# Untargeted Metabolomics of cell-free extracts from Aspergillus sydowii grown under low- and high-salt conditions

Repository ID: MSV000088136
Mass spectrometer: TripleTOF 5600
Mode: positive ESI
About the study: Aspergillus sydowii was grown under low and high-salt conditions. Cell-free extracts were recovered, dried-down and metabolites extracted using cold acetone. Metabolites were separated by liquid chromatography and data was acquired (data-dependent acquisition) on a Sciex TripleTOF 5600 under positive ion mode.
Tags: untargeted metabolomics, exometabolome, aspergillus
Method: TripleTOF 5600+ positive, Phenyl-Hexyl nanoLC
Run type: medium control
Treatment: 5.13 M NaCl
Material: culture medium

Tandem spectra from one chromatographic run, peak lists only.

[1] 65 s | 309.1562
290.998;4.89
254.866;5.26
221.154;23.51
221.087;4.26
220.917;6.67
155.081;100.00

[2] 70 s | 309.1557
291.063;4.35
254.865;5.08
221.153;17.42
221.083;4.31
165.093;5.61
162.985;4.06
155.080;100.00

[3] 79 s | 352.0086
323.983;8.84
310.976;6.62
307.980;26.86
306.975;31.37
305.968;100.00
305.934;8.59
263.954;19.70
252.898;4.82
217.989;7.67
199.940;4.90

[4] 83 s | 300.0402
300.040;34.03
284.048;73.97
282.048;18.33
259.000;15.53
255.007;100.00
254.033;29.13
253.993;12.45
227.011;26.32
211.917;29.10
211.013;16.69

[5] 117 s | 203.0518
203.050;60.27
175.047;8.96
161.093;6.99
157.130;7.48
157.095;14.24
157.033;100.00
132.100;10.49
129.064;9.65
129.002;21.32
115.074;6.59

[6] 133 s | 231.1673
231.170;34.86
191.023;5.07
189.987;4.66
185.041;5.73
173.011;100.00
143.959;4.35
143.001;23.44
86.097;12.54
84.960;22.41

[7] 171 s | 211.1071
211.107;100.00
193.159;2.35
193.102;2.57
192.927;2.93
183.046;3.64
169.059;5.55
165.048;2.51
164.969;3.39
153.123;3.66
105.034;2.49

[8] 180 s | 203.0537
203.055;55.08
175.044;9.63
157.096;15.88
157.034;100.00
156.968;6.05
145.121;5.52
132.103;7.93
129.069;5.77
129.003;30.42
115.111;5.52

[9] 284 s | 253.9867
236.093;33.62
235.942;52.05
209.963;67.48
208.909;42.85
198.123;36.77
195.950;49.39
195.923;62.26
195.907;69.14
165.901;100.00
158.001;48.80

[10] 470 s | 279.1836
205.084;10.97
149.022;100.00

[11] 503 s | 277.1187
277.119;92.68
249.129;18.37
231.110;12.38
230.998;16.21
188.985;100.00
173.011;58.45
160.952;35.18
143.001;15.31
142.942;11.60
136.078;14.26

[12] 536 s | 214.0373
196.065;6.35
195.906;4.53
191.017;4.48
176.015;4.58
173.010;100.00
158.026;44.26
141.000;24.62
127.023;6.82
125.990;4.36
84.961;25.07

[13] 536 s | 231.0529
189.988;17.46
185.991;10.24
184.993;20.42
173.012;100.00
160.955;11.91
143.958;19.82
142.998;29.84
127.032;12.69
84.959;28.37
72.083;55.06

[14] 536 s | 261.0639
215.074;8.58
203.054;5.80
201.887;11.56
197.089;12.49
173.012;100.00
157.033;14.10
84.960;19.69

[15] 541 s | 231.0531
191.019;7.45
184.983;7.33
173.009;100.00
143.951;5.83
143.000;20.96
84.961;19.02
72.081;7.09

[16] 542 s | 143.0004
143.001;58.01
126.050;14.17
125.098;9.11
98.975;19.37
97.099;8.02
84.961;100.00

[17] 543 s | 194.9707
153.046;17.52
149.024;8.64
149.017;7.40
139.040;7.15
136.930;100.00
131.002;16.20
121.024;8.90
121.005;4.45
105.029;4.14
84.957;5.59

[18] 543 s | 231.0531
191.027;7.57
173.011;100.00
143.002;19.30
84.961;19.31
72.083;8.46

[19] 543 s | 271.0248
271.029;8.71
252.980;6.51
242.999;9.38
229.088;30.59
224.980;100.00
197.029;5.40
183.047;24.08
181.030;9.39
178.988;6.76
136.931;81.25

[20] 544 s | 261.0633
214.916;7.59
203.051;22.42
191.018;8.23
173.010;100.00
164.933;5.07
84.960;19.42
80.948;4.44

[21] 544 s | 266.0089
224.984;100.00
222.077;16.61
219.890;18.60
177.992;68.16
174.017;73.24
173.011;69.04
159.993;15.87
136.930;91.06
131.983;18.15
131.953;26.15

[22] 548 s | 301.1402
301.140;100.00
285.051;11.94
273.071;7.50
255.120;6.39
255.064;65.82
254.990;7.03
212.990;4.87
209.055;11.29
209.002;7.14
158.994;4.54

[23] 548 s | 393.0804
305.012;100.00
258.982;46.09
234.912;43.89

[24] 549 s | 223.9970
208.030;100.00
201.062;6.58
183.048;31.19
182.967;11.67
181.035;8.48
178.063;12.62
177.956;18.70
158.970;13.81
136.930;60.16
130.999;7.21

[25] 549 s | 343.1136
297.075;8.75
296.898;15.55
281.049;40.19
273.080;14.45
257.013;7.23
255.262;12.16
255.063;100.00
224.984;11.00
209.062;13.45
101.024;8.79

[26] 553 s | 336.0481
290.039;75.29
248.032;54.59
247.890;60.06
243.963;48.73
215.976;82.81
202.021;46.83
197.959;100.00
185.957;60.30
169.966;56.49
159.940;61.38

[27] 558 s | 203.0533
203.053;100.00
185.123;3.62
183.048;3.75
175.035;3.67
157.034;61.38
145.122;4.09
129.071;4.95
129.002;13.49
115.113;3.88
115.078;3.58

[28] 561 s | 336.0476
290.038;26.27
247.878;24.29
229.872;30.08
225.954;34.79
215.972;45.34
197.979;21.70
197.961;100.00
185.960;30.81
181.967;25.27
169.963;52.78

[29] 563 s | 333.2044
333.204;100.00
315.200;9.85
297.185;4.78
287.058;4.70
273.182;20.63
251.176;4.40
245.091;8.69
231.167;14.76
188.123;93.21
171.109;11.79

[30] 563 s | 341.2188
295.042;6.12
220.981;4.60
171.111;100.00

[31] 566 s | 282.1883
266.020;100.00
223.938;91.76
223.102;15.26
194.983;85.60
154.039;38.04
136.064;35.75
72.083;26.02

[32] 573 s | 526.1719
430.096;11.44
378.024;79.49
360.009;27.47
311.993;11.36
302.006;11.58
290.049;11.74
287.989;19.89
276.999;19.51
275.994;100.00
215.967;11.15

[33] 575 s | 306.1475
306.146;73.69
287.140;35.01
261.085;70.61
260.154;46.14
219.171;100.00
218.023;38.72
197.099;58.00
190.129;35.07
189.090;90.71
155.081;29.68

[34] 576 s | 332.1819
329.191;100.00
291.043;25.64
278.151;50.14
272.088;34.82
256.050;52.68
255.145;22.30
240.088;27.17
232.120;45.79
214.128;25.14
70.067;35.34

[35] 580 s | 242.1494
242.149;16.75
225.125;100.00
224.115;12.28
223.961;15.34
197.128;53.27
196.032;11.49
195.943;25.83
183.914;20.17
165.899;50.20
143.000;9.20

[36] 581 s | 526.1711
452.092;21.22
378.024;62.65
360.027;12.72
360.009;16.14
311.991;21.67
302.009;11.08
290.043;13.37
287.990;24.71
275.990;100.00
272.002;16.46

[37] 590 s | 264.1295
264.128;100.00
206.013;15.77
205.990;15.77
188.019;20.09
188.005;10.05
175.973;9.72
175.967;15.31
158.975;66.26
131.946;10.52
130.981;16.77

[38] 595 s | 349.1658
349.163;66.06
331.179;51.46
325.142;57.37
268.132;68.02
261.022;52.83
205.077;100.00
186.985;53.17
155.082;47.34
148.063;51.61
127.086;51.81

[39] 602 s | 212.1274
194.131;11.72
194.019;7.81
171.115;100.00
171.049;22.92
170.974;22.00
166.051;10.85
165.999;9.03
143.090;12.58
143.018;17.61
81.034;44.83

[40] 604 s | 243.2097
227.137;14.80
215.150;22.50
193.139;100.00
173.123;10.26
169.097;5.88
165.108;8.37
143.094;35.93
123.116;8.97

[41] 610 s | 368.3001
311.154;10.11
310.809;15.65
130.157;100.00

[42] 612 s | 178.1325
178.133;100.00
150.030;5.08
136.930;3.56
90.064;62.70
89.061;53.61
62.033;10.74
61.030;28.37

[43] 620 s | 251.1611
233.135;29.83
223.158;11.39
205.091;13.65
205.005;10.91
177.056;35.50
162.970;16.42
158.966;16.22
149.022;38.38
139.038;100.00
121.030;24.11

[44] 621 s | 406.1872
406.185;79.93
382.166;30.42
358.167;67.72
325.144;56.10
268.132;66.21
187.076;29.79
187.069;100.00
160.076;32.47
159.075;97.12
70.068;44.92

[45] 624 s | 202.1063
202.108;100.00
185.150;4.42
160.969;11.13
156.978;16.19
156.017;3.65
145.058;6.36
145.045;9.20
143.962;11.79
140.994;6.95
110.010;4.77

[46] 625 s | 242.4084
225.123;100.00
206.093;4.67
197.127;95.70
195.940;4.55
184.046;7.72
165.899;9.42
129.066;6.93
86.097;7.17

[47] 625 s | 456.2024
362.691;100.00
343.172;66.80
343.151;22.69
314.134;12.41
302.108;6.09
286.147;82.91
189.080;20.21
155.089;30.52
129.066;7.95
70.067;37.50

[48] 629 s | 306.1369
306.139;100.00
288.109;17.57
261.134;31.37
245.093;18.24
219.064;97.36
218.028;16.56
208.106;16.80
205.097;24.71
197.125;28.47
189.125;17.80

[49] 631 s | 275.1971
275.195;100.00
234.017;19.45
229.004;6.35
214.139;7.29
200.979;5.57
188.984;15.31
188.012;10.96
160.991;9.48
158.971;11.07
88.076;6.52

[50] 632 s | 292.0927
274.124;9.41
234.046;9.40
234.020;100.00
204.010;15.89
190.027;18.53
188.984;81.25
188.012;34.33
175.978;12.45
160.989;12.06
158.974;36.23

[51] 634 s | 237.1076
237.105;100.00
195.943;16.78
195.097;33.98
193.196;16.20
191.043;19.42
179.067;20.18
165.901;35.77
149.041;28.86
125.059;15.91
123.001;20.52

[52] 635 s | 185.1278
185.128;100.00
167.141;12.44
149.131;9.99
143.958;85.74
140.993;8.72
140.109;8.39
139.966;8.27
127.023;9.84
114.956;20.10
99.968;9.82

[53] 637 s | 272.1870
272.184;100.00
254.183;19.32
244.150;21.40
230.215;21.46
230.094;30.64
229.207;14.27
227.175;29.10
222.141;52.88
184.053;29.25
172.101;27.10

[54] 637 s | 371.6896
356.070;100.00
355.071;7.23
267.999;37.70
266.999;19.24
73.049;5.18

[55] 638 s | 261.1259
261.128;66.55
199.027;4.51
197.128;100.00
169.136;6.03
157.038;10.01

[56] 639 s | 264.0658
218.026;40.16
206.101;40.11
206.018;20.06
205.090;27.05
198.134;26.59
188.015;63.18
175.971;18.54
158.975;100.00
157.960;43.68
140.049;17.88

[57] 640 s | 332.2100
287.091;8.36
231.175;15.01
216.121;31.20
215.141;26.06
201.146;8.40
201.122;50.41
187.144;24.30
176.097;9.83
173.127;100.00
159.060;7.47

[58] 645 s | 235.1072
235.108;44.61
217.196;21.09
207.154;15.16
207.110;14.95
202.107;21.47
189.985;4.39
185.141;100.00
165.125;9.19
162.089;5.29
123.116;6.13

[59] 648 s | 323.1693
323.171;100.00
305.101;12.30
265.091;7.26
235.106;8.28
217.115;9.69
189.991;5.82
177.058;7.50
173.081;10.19
131.068;7.26
89.061;5.54

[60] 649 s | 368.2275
332.119;5.04
323.169;100.00
281.076;4.64
202.111;4.72
173.078;4.37

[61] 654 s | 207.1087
189.163;99.04
189.013;100.00
188.975;46.14
165.047;57.50
161.022;63.90
149.040;99.04
149.013;40.96
128.952;57.15
121.009;49.21
115.020;35.99

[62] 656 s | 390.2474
390.248;100.00
372.140;16.83
357.075;34.72
344.099;10.57
290.171;7.98
290.155;11.90
284.085;9.14
282.053;8.48
250.130;8.14
227.980;8.04

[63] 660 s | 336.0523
290.050;27.39
261.979;54.15
243.963;35.67
232.043;27.93
215.973;23.63
201.019;35.57
197.959;28.05
185.961;100.00
173.962;28.42
169.968;26.00

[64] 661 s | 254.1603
254.162;14.76
237.129;4.77
163.059;100.00
145.051;32.52
85.031;5.92

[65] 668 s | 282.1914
282.187;100.00
266.021;11.42
264.120;13.28
254.157;14.89
254.108;11.16
251.111;25.90
247.117;14.68
240.959;14.50
236.025;50.22
190.006;38.61

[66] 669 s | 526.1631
376.091;4.96
363.069;20.56
351.072;100.00
350.062;25.93
291.046;10.66
290.046;4.83
287.992;4.43
276.999;5.29
275.989;8.68
216.979;8.95

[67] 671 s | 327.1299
327.134;100.00
299.139;18.79
286.045;16.46
283.074;61.00
281.077;27.45
281.054;28.61
207.024;89.71
189.014;20.56
174.993;19.60
136.075;17.12

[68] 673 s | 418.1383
372.120;17.33
372.096;100.00
331.066;28.93
328.104;21.29
327.062;58.40
326.082;86.77
326.056;56.40
299.068;75.68
269.993;56.45
241.998;20.86

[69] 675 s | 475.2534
362.187;6.29
249.120;100.00
227.137;8.43

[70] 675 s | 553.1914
525.216;6.03
507.191;100.00
345.072;4.16
327.064;84.38
283.092;5.50
283.070;16.09
225.122;4.34

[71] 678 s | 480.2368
367.665;23.73
367.165;97.95
366.100;5.48
319.976;4.31
281.053;6.63
254.100;10.78
228.140;10.04
227.138;100.00

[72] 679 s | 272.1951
254.170;11.02
230.108;15.72
227.136;100.00
184.065;18.75
183.043;18.70
173.014;22.73
146.124;25.07
145.063;12.49
141.143;24.63
124.122;26.95

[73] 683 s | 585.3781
492.218;23.92
491.213;100.00
485.363;13.66
473.207;68.94
359.682;32.50
359.178;78.29
284.190;10.71
265.087;14.16
227.140;92.86
202.106;19.41

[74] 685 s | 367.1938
367.194;86.67
331.078;17.77
326.097;35.62
326.059;100.00
282.030;35.77
243.118;15.98
223.983;17.11
217.116;15.45
111.042;24.01
89.062;18.62

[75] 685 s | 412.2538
412.257;23.00
394.181;10.50
367.191;100.00
366.172;18.07
366.059;8.67
325.061;6.13
324.063;45.41
305.150;6.60
298.067;5.87
227.135;10.24

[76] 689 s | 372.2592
372.259;19.47
356.070;100.00
327.199;60.06
326.055;30.71
282.044;7.14
267.998;46.14
266.998;18.41
177.112;5.58
133.085;9.11
73.048;6.23

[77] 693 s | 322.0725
272.150;36.60
260.116;18.80
234.019;74.02
218.992;19.06
191.999;13.02
188.983;100.00
188.012;50.24
160.986;14.07
160.953;12.16
158.977;29.86

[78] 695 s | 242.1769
242.176;24.04
227.141;14.00
224.141;9.40
224.088;6.77
195.947;17.22
193.139;100.00
183.912;9.20
165.899;32.35
143.095;23.44
123.114;10.87

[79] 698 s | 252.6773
228.112;20.59
202.106;38.53
193.136;47.39
171.125;100.00
124.119;30.37
123.118;62.25
121.065;33.75
120.056;98.32
102.090;54.77
80.028;33.55

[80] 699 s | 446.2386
446.237;100.00
430.089;14.56
342.018;67.33
341.019;20.46
335.232;9.41
325.972;6.54
284.686;6.12
246.134;21.61
202.109;12.24
147.065;5.60

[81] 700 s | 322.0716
234.018;100.00
202.106;24.18
193.138;51.12
190.025;17.21
188.987;88.04
188.010;24.78
160.987;19.90
160.954;21.58
158.975;29.81
157.093;21.98

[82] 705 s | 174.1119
174.110;81.54
156.101;43.51
132.100;80.32
128.107;100.00
86.097;47.36
72.051;4.06

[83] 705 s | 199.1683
199.172;100.00
157.975;7.07
157.063;7.06
153.052;3.48
141.043;5.01
111.116;84.67
111.039;3.71
71.054;7.71
69.072;29.25

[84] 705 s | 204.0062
188.990;10.38
186.117;10.79
169.084;18.70
158.973;100.00
158.116;73.10
157.999;24.85
157.967;13.11
145.968;21.29
130.978;12.76
86.100;11.68

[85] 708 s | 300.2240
272.168;11.79
250.155;95.19
245.149;28.17
227.139;10.06
216.123;54.81
202.107;30.56
193.139;100.00
159.065;13.22
143.094;40.14
123.117;16.79

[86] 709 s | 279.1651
279.169;75.54
233.170;5.69
205.087;7.65
166.083;16.39
149.023;100.00
86.097;50.83

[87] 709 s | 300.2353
272.168;9.29
250.155;78.65
245.149;28.31
227.139;9.69
216.123;43.30
202.107;24.56
193.138;100.00
159.065;10.61
143.094;37.91
123.116;15.79

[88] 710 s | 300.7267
283.108;30.39
250.154;48.11
246.151;33.63
245.148;65.07
217.127;47.39
216.123;100.00
202.107;67.95
193.138;62.08
143.094;91.28
123.116;44.92

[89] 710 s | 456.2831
456.282;25.73
411.222;100.00
410.173;6.79
410.027;19.04
410.006;5.18
314.031;6.04
283.111;12.31
196.096;24.00
195.126;4.61
133.088;5.08

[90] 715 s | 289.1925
289.189;15.16
243.147;24.58
238.913;17.48
203.110;25.10
202.106;100.00
193.138;26.81
145.049;19.51
143.096;18.47
123.117;39.21
102.092;15.32

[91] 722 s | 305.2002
302.197;79.49
259.037;93.65
247.140;45.72
246.133;58.71
245.139;55.30
202.110;78.59
193.135;47.35
189.125;100.00
143.096;61.65
123.113;60.86

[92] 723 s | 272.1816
270.186;19.34
265.161;15.32
246.174;14.77
245.152;67.04
227.133;35.45
202.105;100.00
193.137;28.44
143.095;35.89
123.121;33.54
102.094;21.40

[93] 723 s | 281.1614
265.016;4.45
263.100;23.25
189.972;7.53
151.031;8.39
150.020;6.69
121.084;9.01
120.078;5.98
89.063;5.15
87.045;100.00

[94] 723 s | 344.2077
344.205;100.00
227.173;2.97
216.120;13.37
212.167;0.78
199.187;2.27
199.173;0.76
159.066;3.05
130.087;17.05
123.115;2.19

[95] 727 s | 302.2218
284.110;100.00
261.120;12.20
240.084;4.90
202.106;8.10
86.097;4.04

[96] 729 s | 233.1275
233.129;100.00
215.123;5.42
215.034;6.00
186.991;15.11
170.095;4.36
158.970;4.96
143.004;5.65
141.959;12.00
140.986;5.42
128.949;20.19

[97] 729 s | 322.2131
322.211;100.00
272.170;41.04
262.126;13.92
246.133;11.63
234.017;49.39
193.137;17.04
188.983;35.47
188.012;19.07
158.975;11.77
143.093;11.27

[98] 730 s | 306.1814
302.195;10.25
271.133;9.70
261.153;4.76
261.137;14.28
261.122;100.00
244.146;20.72
243.138;41.36
218.031;52.20
202.103;25.15

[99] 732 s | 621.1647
575.191;8.46
575.152;38.06
532.132;7.71
484.091;10.82
361.088;9.35
361.046;73.19
317.055;8.26
316.044;7.43
315.044;100.00
261.127;12.15

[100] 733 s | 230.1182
230.116;100.00
212.107;56.05
194.094;7.24
188.983;20.64
160.953;6.95
146.973;2.36
91.054;2.50
